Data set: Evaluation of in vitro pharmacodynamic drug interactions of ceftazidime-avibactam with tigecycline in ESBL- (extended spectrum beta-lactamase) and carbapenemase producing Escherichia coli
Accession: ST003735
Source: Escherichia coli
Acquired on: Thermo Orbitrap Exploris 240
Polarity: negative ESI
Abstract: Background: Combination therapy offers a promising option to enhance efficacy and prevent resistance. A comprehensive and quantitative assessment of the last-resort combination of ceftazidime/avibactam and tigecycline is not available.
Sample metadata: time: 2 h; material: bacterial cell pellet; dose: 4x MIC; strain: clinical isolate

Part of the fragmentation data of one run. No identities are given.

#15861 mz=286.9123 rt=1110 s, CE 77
50.0689	39
69.9390	33
149.0554	35
175.1754	32
214.9156	47
232.9252	100

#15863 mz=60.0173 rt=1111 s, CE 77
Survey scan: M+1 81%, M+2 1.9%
59.9855	1
60.0173	100

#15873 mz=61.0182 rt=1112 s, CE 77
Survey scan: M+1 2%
60.9933	1
61.0182	100

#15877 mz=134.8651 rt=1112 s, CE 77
61.0186	4
99.9262	19
134.8659	100

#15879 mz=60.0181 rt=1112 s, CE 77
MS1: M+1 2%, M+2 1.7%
59.9854	1
60.0173	100

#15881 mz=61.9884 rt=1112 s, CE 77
45.9936	7
61.9885	100

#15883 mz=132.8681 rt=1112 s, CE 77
62.0159	4
65.0146	4
71.0142	6
106.0417	5
115.0041	5
117.9733	5
132.8682	100

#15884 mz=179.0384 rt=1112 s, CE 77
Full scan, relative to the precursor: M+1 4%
99.7218	100
114.3672	98
124.5897	90

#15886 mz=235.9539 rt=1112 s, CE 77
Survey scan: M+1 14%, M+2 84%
105.0508	99
155.0089	100
212.7537	87

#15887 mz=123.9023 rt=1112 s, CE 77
41.0147	43
82.0303	20
82.0417	24
95.9152	12
123.9023	100

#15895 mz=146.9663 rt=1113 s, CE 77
45.9937	6
61.9885	100
72.7089	4
73.3312	4
107.4631	4

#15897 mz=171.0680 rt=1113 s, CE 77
50.9104	100

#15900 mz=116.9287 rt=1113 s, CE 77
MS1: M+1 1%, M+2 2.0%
65.0173	1
73.0298	1
99.9261	35
116.9289	100

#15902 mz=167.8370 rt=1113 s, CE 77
40.7587	3
41.2095	4
52.4479	3
53.4858	4
55.8676	3
86.0240	4
132.8683	100
167.8376	13

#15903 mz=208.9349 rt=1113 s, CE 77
69.0063	78
82.8041	77
159.8434	100

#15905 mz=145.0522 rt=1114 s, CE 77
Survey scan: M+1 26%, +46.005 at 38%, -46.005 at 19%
42.9784	36
110.7862	42
113.2775	45
118.0416	100
140.2418	40

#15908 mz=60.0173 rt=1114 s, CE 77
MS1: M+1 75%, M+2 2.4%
60.0173	100

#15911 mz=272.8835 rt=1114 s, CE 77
99.9261	42
112.9823	5
116.9288	100
272.8839	7

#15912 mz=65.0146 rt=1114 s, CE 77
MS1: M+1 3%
64.0069	3
65.0147	100

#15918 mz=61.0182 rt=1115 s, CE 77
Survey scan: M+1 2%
60.9935	1
61.0182	100

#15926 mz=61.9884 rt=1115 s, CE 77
45.9936	7
61.9885	100

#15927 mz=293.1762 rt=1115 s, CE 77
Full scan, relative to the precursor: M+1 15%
71.0144	4
96.9606	5
104.8943	3
107.0559	3
192.1165	10
194.0331	3
220.1474	50
221.1287	2
221.1550	100
236.1056	66
274.8839	4
293.1798	7

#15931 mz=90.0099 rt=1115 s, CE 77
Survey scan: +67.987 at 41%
40.4562	38
50.4959	34
57.6168	38
69.6889	37
71.9160	42
90.0101	100

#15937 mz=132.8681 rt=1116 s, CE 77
65.0149	5
66.9068	4
78.8968	5
115.0041	7
132.8681	100

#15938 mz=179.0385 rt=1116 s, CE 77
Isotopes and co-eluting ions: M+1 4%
61.8592	85
79.1455	100
94.5546	95
113.8287	90
137.1371	96
176.1845	97

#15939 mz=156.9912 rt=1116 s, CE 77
59.0140	100
115.0312	27
126.1444	19
130.0412	43

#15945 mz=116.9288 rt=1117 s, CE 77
47.6988	1
48.2320	1
72.3133	1
99.9260	37
115.1507	1
116.9288	100

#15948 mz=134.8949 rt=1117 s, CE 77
99.9262	16
134.8950	100

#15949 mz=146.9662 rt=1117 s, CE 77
61.9885	100
75.9547	3
121.4056	4

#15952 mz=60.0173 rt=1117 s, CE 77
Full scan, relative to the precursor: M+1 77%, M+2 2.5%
59.9856	1
60.0173	100

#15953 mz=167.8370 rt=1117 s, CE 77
49.2364	4
50.4438	3
56.3505	3
108.7964	4
116.6930	4
122.3515	4
132.8682	100
167.8372	10

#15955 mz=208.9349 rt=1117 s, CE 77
69.0195	88
69.2057	91
76.6848	87
80.8474	96
87.4877	85
146.7167	98
150.2572	97
159.6711	88
166.0987	100

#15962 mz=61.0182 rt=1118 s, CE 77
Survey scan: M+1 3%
60.9932	1
61.0182	100

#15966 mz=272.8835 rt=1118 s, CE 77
99.9260	29
116.9287	100
139.0673	3
272.8828	9

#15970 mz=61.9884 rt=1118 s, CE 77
45.9936	7
61.9885	100

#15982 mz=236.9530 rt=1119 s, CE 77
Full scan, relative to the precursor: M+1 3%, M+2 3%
99.9260	35
100.9343	7
107.0099	3
116.9288	100

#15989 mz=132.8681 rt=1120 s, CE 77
65.0151	8
71.0138	5
73.8798	5
82.0411	5
91.0308	5
106.0414	7
132.8682	100

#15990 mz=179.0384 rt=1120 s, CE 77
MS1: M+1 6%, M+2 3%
42.3234	93
47.1493	92
73.5537	100
85.6611	84

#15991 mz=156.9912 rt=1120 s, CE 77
54.9739	17
59.0140	100

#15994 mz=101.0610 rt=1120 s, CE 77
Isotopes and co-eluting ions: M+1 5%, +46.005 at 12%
43.5430	17
101.0611	100

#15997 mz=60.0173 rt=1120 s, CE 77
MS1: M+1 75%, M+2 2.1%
59.9855	1
60.0174	100

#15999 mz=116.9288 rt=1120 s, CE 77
56.9585	1
82.3858	1
99.9260	32
116.9288	100

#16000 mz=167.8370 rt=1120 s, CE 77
48.2131	3
50.2264	4
50.6824	3
53.8636	3
79.8271	3
132.8681	100
167.8369	13

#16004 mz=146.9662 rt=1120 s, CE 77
45.8545	3
45.9937	5
61.9885	100
70.4593	3
76.7272	3
86.5281	3
112.7986	4
144.3376	4
144.5277	3

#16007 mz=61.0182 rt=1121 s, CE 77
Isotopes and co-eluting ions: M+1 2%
60.9933	1
61.0182	100

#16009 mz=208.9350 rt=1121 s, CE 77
53.9493	83
63.0005	100
142.0737	86
153.9623	90

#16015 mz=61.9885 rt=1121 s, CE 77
45.9936	7
61.9885	100

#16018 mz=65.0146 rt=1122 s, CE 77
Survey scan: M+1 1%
43.2629	2
65.0147	100

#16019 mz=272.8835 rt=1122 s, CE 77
99.9260	45
116.9288	100
179.2277	6
272.8832	7

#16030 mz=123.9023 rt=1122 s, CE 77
41.0147	17
82.0302	17
82.0413	24
123.9021	100

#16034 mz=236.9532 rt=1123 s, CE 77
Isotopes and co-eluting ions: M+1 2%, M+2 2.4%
71.0853	2
73.8882	2
76.9704	3
79.8814	3
99.9260	36
100.9337	4
116.9289	100
162.9162	6
180.2339	3
207.8667	3

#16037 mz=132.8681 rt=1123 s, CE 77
65.0148	6
71.8870	4
132.8681	100

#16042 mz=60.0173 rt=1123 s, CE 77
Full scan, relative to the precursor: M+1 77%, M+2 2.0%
59.9854	1
60.0174	100

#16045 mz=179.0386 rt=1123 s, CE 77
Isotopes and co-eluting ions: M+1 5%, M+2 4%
42.3716	99
60.2440	96
70.7072	100
79.9143	99
106.6374	89

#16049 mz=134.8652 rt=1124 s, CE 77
43.9284	4
43.9638	4
99.9260	18
134.8659	100

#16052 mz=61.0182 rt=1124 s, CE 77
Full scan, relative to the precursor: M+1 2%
60.9933	1
61.0182	100

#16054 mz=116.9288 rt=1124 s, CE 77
47.6698	1
49.5777	1
68.9686	1
99.9260	34
103.3036	1
116.9288	100

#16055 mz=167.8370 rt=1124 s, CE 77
64.9848	3
132.8682	100
156.1767	4
167.8375	11

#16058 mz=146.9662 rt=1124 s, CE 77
45.9935	4
51.4459	3
61.9885	100
100.2767	4

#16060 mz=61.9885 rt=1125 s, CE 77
45.9936	7
61.9885	100

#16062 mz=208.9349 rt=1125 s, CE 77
63.3050	100
88.1142	93

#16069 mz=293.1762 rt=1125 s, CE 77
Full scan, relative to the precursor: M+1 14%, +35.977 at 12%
71.0140	4
72.8945	2
75.0173	2
86.8812	2
96.9606	3
162.0587	2
192.1158	5
193.1596	2
218.0954	2
220.1474	51
221.1549	100
222.2173	2
236.1057	71
249.1863	3
274.8820	2
293.1800	7

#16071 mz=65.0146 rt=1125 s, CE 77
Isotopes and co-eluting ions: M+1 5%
64.0068	3
65.0147	100

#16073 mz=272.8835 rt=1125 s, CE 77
99.9260	43
116.9287	100
195.0330	6
272.8849	10

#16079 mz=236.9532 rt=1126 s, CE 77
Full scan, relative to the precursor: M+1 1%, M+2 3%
76.9703	4
99.9260	35
100.9342	7
116.9288	100
162.9164	4
197.9379	3

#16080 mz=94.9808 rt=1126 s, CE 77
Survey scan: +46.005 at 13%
76.9703	100
94.9809	42

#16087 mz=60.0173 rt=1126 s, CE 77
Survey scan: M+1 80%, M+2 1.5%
59.9855	1
60.0173	100

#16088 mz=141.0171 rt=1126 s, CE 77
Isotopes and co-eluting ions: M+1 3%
59.0140	100
96.9848	2
117.1586	3
134.9900	2

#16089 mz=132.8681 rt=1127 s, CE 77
65.0150	6
106.0415	4
132.8681	100

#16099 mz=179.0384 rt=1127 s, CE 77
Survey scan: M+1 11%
46.5514	97
65.9054	97
83.2127	93
107.7765	84
124.7812	99
133.2688	100

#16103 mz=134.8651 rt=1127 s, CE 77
48.0686	4
99.9261	16
134.8657	100

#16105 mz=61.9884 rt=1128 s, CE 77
45.9936	6
61.9885	100

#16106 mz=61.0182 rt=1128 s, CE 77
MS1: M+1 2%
58.9288	1
61.0182	100

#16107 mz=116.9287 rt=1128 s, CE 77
90.0100	2
99.9260	32
106.8705	1
116.9288	100
